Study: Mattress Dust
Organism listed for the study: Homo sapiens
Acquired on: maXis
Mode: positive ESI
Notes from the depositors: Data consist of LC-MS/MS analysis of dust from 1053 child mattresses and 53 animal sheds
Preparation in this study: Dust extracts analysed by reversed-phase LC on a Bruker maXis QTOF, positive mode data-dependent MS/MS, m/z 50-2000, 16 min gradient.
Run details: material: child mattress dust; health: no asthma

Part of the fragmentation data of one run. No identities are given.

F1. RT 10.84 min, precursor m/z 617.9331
msms = {124.0818: 284, 133.0862: 653, 144.0779: 376, 166.0912: 247, 177.1107: 608, 199.0980: 186, 377.2173: 257, 421.2428: 289, 613.3318: 225, 615.4415: 999}

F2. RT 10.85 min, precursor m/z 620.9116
msms = {133.0856: 76, 144.0762: 59, 166.0902: 25, 177.1106: 39, 221.1420: 30, 333.1906: 32, 377.2139: 39, 421.2433: 24, 620.9102: 999}

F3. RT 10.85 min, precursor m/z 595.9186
msms = {133.0851: 756, 134.0887: 239, 144.0760: 999, 155.0981: 368, 166.0888: 909, 177.1135: 979, 188.0994: 370, 210.1162: 245, 377.2144: 490, 421.2438: 277}

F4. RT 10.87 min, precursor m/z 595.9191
msms = {133.0859: 999, 144.0764: 563, 166.0907: 659, 177.1114: 681, 188.1055: 259, 210.1149: 350, 221.1360: 201, 333.1885: 227, 377.2130: 370, 421.2406: 294}

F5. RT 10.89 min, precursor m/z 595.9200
msms = {102.0662: 332, 133.0870: 842, 134.0948: 278, 144.0762: 862, 166.0897: 569, 177.1104: 999, 188.1024: 385, 221.1393: 412, 333.1913: 312, 377.2107: 446}

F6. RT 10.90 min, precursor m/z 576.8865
msms = {133.0865: 117, 144.0775: 110, 221.1376: 48, 421.2384: 68, 422.2531: 75, 485.3398: 49, 507.2862: 84, 525.2947: 50, 574.4368: 58, 576.8849: 999}

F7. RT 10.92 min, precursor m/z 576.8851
msms = {144.0777: 63, 569.3222: 64, 576.8859: 999}

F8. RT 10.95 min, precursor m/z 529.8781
msms = {133.0864: 606, 144.0759: 974, 166.0893: 999, 177.1104: 971, 221.1388: 859, 333.1819: 452, 377.2107: 477, 422.2371: 435, 525.2874: 654, 527.3862: 505}

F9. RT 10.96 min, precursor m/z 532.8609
msms = {133.0854: 82, 144.0754: 99, 166.0898: 90, 177.1087: 93, 377.2123: 53, 421.2375: 41, 485.3307: 43, 526.2967: 42, 530.4101: 36, 532.8575: 999}

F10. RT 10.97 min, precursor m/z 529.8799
msms = {133.0870: 999, 144.0766: 756, 166.0881: 498, 177.1113: 810, 188.1016: 349, 333.1841: 379, 377.2144: 540, 421.2394: 359, 481.2634: 430, 525.2894: 443}

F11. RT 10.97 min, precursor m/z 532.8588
msms = {133.0848: 105, 144.0775: 78, 166.0922: 60, 177.1118: 77, 333.1899: 47, 377.2148: 44, 421.2374: 88, 465.2736: 40, 525.2834: 51, 532.8593: 999}

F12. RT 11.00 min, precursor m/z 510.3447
msms = {133.0854: 66, 144.0764: 57, 166.0895: 67, 177.1109: 63, 333.1879: 36, 421.2402: 42, 437.2330: 45, 463.2469: 37, 481.2592: 37, 510.3443: 999}

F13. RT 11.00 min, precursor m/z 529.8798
msms = {133.0851: 999, 144.0729: 536, 166.0896: 589, 177.1110: 283, 188.1020: 412, 457.3154: 324, 481.2602: 372, 499.3634: 276, 525.2841: 268, 527.3906: 503}

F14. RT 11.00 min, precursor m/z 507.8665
msms = {102.0647: 247, 133.0861: 999, 144.0767: 891, 166.0920: 338, 177.1118: 854, 221.1404: 265, 377.2112: 522, 421.2393: 288, 481.2642: 559, 482.2736: 278}

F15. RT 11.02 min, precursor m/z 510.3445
msms = {133.0860: 74, 144.0771: 87, 166.0896: 35, 177.1105: 66, 199.0904: 37, 377.2166: 73, 421.2377: 53, 463.2514: 39, 481.2662: 73, 510.3431: 999}

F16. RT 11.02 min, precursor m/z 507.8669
msms = {133.0844: 999, 144.0769: 462, 177.1122: 703, 188.1065: 327, 221.1370: 599, 377.2115: 306, 378.2191: 308, 421.2428: 604, 482.2641: 274, 483.3711: 318}

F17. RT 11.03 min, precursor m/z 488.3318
msms = {133.0849: 130, 481.2648: 64, 485.3780: 80, 486.3859: 53, 488.3300: 999}

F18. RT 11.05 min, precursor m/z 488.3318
msms = {133.0865: 40, 333.1861: 51, 377.2101: 43, 437.2299: 33, 481.2558: 58, 485.3706: 33, 488.3301: 999}

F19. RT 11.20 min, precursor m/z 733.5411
msms = {733.5419: 999}

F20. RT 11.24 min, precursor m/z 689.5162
msms = {687.5076: 10, 689.5179: 999}

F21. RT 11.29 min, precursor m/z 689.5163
msms = {687.4988: 28, 689.5184: 999}
